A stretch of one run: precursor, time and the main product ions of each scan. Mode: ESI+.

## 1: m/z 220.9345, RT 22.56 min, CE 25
90.977 ... 1000 / 95.094 ... 57 / 191.140 ... 60

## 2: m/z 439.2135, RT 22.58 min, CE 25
88.113 ... 355 / 102.128 ... 1000 / 178.046 ... 56 / 179.051 ... 65

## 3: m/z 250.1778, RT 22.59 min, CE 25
164.930 ... 107 / 195.211 ... 87 / 250.178 ... 1000

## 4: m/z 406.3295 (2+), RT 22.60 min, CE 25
97.484 ... 285 / 124.494 ... 284 / 145.948 ... 263 / 163.058 ... 245 / 229.204 ... 280 / 307.124 ... 306 / 360.324 ... 996 / 406.332 ... 1000 / 411.563 ... 304 / 704.417 ... 384

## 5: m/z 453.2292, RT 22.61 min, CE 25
102.128 ... 1000 / 116.914 ... 31 / 316.868 ... 40 / 383.878 ... 32

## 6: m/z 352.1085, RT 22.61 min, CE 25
97.480 ... 34 / 102.128 ... 1000

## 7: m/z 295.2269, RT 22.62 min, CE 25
164.920 ... 490 / 176.177 ... 297 / 266.893 ... 1000 / 295.226 ... 539

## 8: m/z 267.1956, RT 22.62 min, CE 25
121.101 ... 255 / 135.868 ... 254 / 153.987 ... 298 / 164.931 ... 488 / 238.899 ... 415 / 249.184 ... 297 / 267.195 ... 1000

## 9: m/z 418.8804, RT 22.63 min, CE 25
85.980 ... 529 / 90.977 ... 1000 / 154.069 ... 612 / 157.166 ... 510 / 270.005 ... 600 / 282.905 ... 978

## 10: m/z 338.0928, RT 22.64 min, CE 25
88.113 ... 1000 / 90.874 ... 76 / 97.485 ... 190 / 210.328 ... 81 / 257.416 ... 98

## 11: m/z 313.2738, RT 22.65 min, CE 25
144.067 ... 705 / 186.913 ... 728 / 221.781 ... 792 / 244.871 ... 1000 / 306.747 ... 701 / 313.273 ... 730

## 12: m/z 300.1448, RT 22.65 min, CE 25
97.481 ... 90 / 97.487 ... 66 / 159.723 ... 49 / 226.308 ... 61 / 300.145 ... 1000

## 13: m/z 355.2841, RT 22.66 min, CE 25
83.085 ... 401 / 109.101 ... 374 / 355.283 ... 1000

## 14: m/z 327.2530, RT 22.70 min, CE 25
81.071 ... 604 / 89.061 ... 562 / 95.086 ... 467 / 109.101 ... 493 / 127.112 ... 410 / 135.118 ... 436 / 236.997 ... 391 / 271.226 ... 405 / 327.252 ... 1000

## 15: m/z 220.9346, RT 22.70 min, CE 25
88.301 ... 61 / 90.977 ... 1000 / 97.484 ... 153 / 105.313 ... 62 / 122.584 ... 65 / 153.660 ... 67

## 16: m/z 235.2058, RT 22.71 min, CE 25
217.195 ... 920 / 235.206 ... 1000

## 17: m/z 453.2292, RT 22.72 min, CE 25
102.128 ... 1000 / 316.869 ... 47

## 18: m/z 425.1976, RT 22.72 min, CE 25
88.113 ... 1000 / 90.977 ... 754 / 102.128 ... 403 / 220.935 ... 958 / 288.921 ... 542

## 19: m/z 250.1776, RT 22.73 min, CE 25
241.987 ... 145 / 250.178 ... 1000

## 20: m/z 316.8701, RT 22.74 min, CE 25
111.995 ... 90 / 154.138 ... 93 / 238.899 ... 105 / 241.099 ... 96 / 248.882 ... 163 / 266.893 ... 1000

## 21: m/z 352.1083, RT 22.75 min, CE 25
102.128 ... 1000

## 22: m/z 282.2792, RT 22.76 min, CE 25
80.038 ... 173 / 84.050 ... 202 / 97.102 ... 195 / 229.073 ... 197 / 282.278 ... 1000

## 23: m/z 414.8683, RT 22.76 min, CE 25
77.146 ... 51 / 78.474 ... 48 / 97.483 ... 57 / 104.249 ... 49 / 119.086 ... 1000 / 130.569 ... 50 / 145.739 ... 48 / 180.702 ... 53 / 198.489 ... 49 / 262.465 ... 48 / 403.090 ... 44

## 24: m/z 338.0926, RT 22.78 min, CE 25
88.113 ... 1000 / 107.108 ... 62 / 111.974 ... 72

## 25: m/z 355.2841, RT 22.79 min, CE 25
80.011 ... 180 / 97.481 ... 353 / 108.275 ... 218 / 116.833 ... 221 / 145.585 ... 242 / 181.751 ... 205 / 323.919 ... 225 / 355.281 ... 1000

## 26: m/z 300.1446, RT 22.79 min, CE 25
89.060 ... 69 / 242.852 ... 63 / 251.574 ... 49 / 293.620 ... 52 / 300.144 ... 1000

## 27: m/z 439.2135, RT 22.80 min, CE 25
88.113 ... 487 / 102.128 ... 1000 / 246.935 ... 60 / 321.925 ... 63

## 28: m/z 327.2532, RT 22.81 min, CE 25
81.071 ... 536 / 89.060 ... 779 / 90.053 ... 418 / 95.086 ... 533 / 327.252 ... 1000

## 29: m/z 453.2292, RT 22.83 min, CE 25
97.481 ... 56 / 102.128 ... 1000 / 162.116 ... 31 / 205.329 ... 32 / 316.870 ... 35

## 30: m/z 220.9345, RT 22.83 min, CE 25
79.041 ... 54 / 90.977 ... 1000 / 107.086 ... 58 / 203.143 ... 65

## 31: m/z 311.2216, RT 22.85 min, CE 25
107.101 ... 879 / 155.864 ... 808 / 184.956 ... 1000 / 236.176 ... 854 / 246.245 ... 846

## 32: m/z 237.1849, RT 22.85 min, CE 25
81.071 ... 593 / 93.070 ... 446 / 109.101 ... 723 / 121.101 ... 587 / 237.183 ... 1000

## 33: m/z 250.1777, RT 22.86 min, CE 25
214.126 ... 80 / 241.988 ... 102 / 250.178 ... 1000

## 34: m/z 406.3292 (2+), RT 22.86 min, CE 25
76.108 ... 168 / 97.483 ... 491 / 115.143 ... 158 / 141.896 ... 169 / 251.243 ... 176 / 267.269 ... 188 / 360.323 ... 811 / 367.717 ... 183 / 369.227 ... 217 / 406.330 ... 1000

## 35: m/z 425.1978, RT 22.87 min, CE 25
88.113 ... 1000 / 90.977 ... 678 / 102.128 ... 451 / 175.819 ... 274 / 220.934 ... 728 / 288.924 ... 585

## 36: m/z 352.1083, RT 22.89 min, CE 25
97.478 ... 55 / 97.485 ... 71 / 102.128 ... 1000 / 115.285 ... 53 / 167.665 ... 55

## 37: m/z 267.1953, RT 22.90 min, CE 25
95.086 ... 364 / 114.991 ... 289 / 140.959 ... 299 / 144.019 ... 271 / 164.098 ... 278 / 187.942 ... 317 / 231.017 ... 435 / 238.899 ... 460 / 249.184 ... 521 / 267.194 ... 1000

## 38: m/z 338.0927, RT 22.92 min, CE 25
88.113 ... 1000 / 112.926 ... 117 / 150.965 ... 123 / 151.120 ... 122

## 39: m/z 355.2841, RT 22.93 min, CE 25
97.480 ... 362 / 103.725 ... 268 / 116.318 ... 244 / 355.282 ... 1000

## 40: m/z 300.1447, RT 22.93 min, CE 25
85.863 ... 47 / 97.481 ... 89 / 104.857 ... 49 / 135.556 ... 52 / 300.145 ... 1000

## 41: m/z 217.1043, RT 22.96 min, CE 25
80.949 ... 419 / 90.977 ... 101 / 95.086 ... 72 / 155.070 ... 83 / 217.105 ... 1000

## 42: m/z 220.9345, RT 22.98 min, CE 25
77.428 ... 80 / 78.687 ... 92 / 84.506 ... 89 / 88.754 ... 69 / 90.977 ... 1000 / 94.224 ... 74 / 94.592 ... 83 / 97.480 ... 121 / 97.485 ... 107 / 121.778 ... 80 / 157.285 ... 86 / 174.859 ... 76 / 179.474 ... 85 / 190.542 ... 84

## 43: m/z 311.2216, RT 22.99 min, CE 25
97.482 ... 1000 / 216.045 ... 542 / 238.284 ... 500 / 256.662 ... 695

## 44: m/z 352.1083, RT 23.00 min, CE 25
102.128 ... 1000 / 122.930 ... 53 / 222.257 ... 60 / 231.941 ... 63

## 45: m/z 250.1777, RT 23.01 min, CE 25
241.987 ... 81 / 250.179 ... 1000

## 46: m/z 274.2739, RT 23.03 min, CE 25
198.020 ... 19 / 274.274 ... 1000

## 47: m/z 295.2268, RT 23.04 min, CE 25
75.308 ... 302 / 89.789 ... 349 / 89.945 ... 296 / 97.482 ... 552 / 154.291 ... 306 / 164.921 ... 499 / 266.892 ... 1000

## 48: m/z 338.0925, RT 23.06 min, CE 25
88.113 ... 1000 / 97.483 ... 96 / 124.647 ... 68 / 321.313 ... 81

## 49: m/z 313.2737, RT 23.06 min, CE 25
95.086 ... 816 / 125.921 ... 729 / 244.870 ... 1000 / 313.273 ... 860

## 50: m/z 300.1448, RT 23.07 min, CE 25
97.484 ... 83 / 169.046 ... 56 / 184.365 ... 58 / 189.042 ... 49 / 300.145 ... 1000

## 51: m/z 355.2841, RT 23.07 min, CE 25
81.070 ... 233 / 109.101 ... 216 / 216.206 ... 214 / 231.787 ... 240 / 355.283 ... 1000

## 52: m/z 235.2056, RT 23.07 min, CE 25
95.086 ... 430 / 135.117 ... 545 / 197.000 ... 329 / 217.195 ... 1000 / 235.205 ... 838

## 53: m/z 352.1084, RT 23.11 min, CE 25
97.403 ... 54 / 102.128 ... 1000 / 154.840 ... 54

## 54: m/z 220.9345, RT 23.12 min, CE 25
90.977 ... 1000 / 217.761 ... 82

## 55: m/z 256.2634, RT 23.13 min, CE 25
232.930 ... 108 / 256.264 ... 1000

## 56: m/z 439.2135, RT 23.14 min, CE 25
88.113 ... 363 / 97.480 ... 72 / 97.485 ... 64 / 102.128 ... 1000 / 123.799 ... 44 / 226.978 ... 51

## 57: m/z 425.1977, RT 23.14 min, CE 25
88.113 ... 1000 / 90.977 ... 403 / 199.950 ... 395 / 220.933 ... 726 / 331.713 ... 322 / 364.021 ... 542

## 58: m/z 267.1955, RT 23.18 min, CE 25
97.479 ... 1000 / 97.486 ... 956 / 107.467 ... 580 / 119.680 ... 427 / 130.215 ... 563 / 249.186 ... 698 / 267.194 ... 868

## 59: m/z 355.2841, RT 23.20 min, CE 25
84.889 ... 245 / 95.086 ... 281 / 109.108 ... 248 / 210.054 ... 235 / 309.206 ... 230 / 332.917 ... 398 / 355.283 ... 1000

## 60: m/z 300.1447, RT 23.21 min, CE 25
75.795 ... 52 / 97.483 ... 166 / 176.091 ... 51 / 300.145 ... 1000

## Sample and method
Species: Homo sapiens
MS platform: Thermo Q Exactive Orbitrap
Sample: strain: RCC4; extract: methanol-chloroform lipid extraction; genotype: STBD1 knockdown (shSTBD1); method: positive ion mode; material: renal cancer cells; medium: DMEM with 10% fetal bovine serum
Data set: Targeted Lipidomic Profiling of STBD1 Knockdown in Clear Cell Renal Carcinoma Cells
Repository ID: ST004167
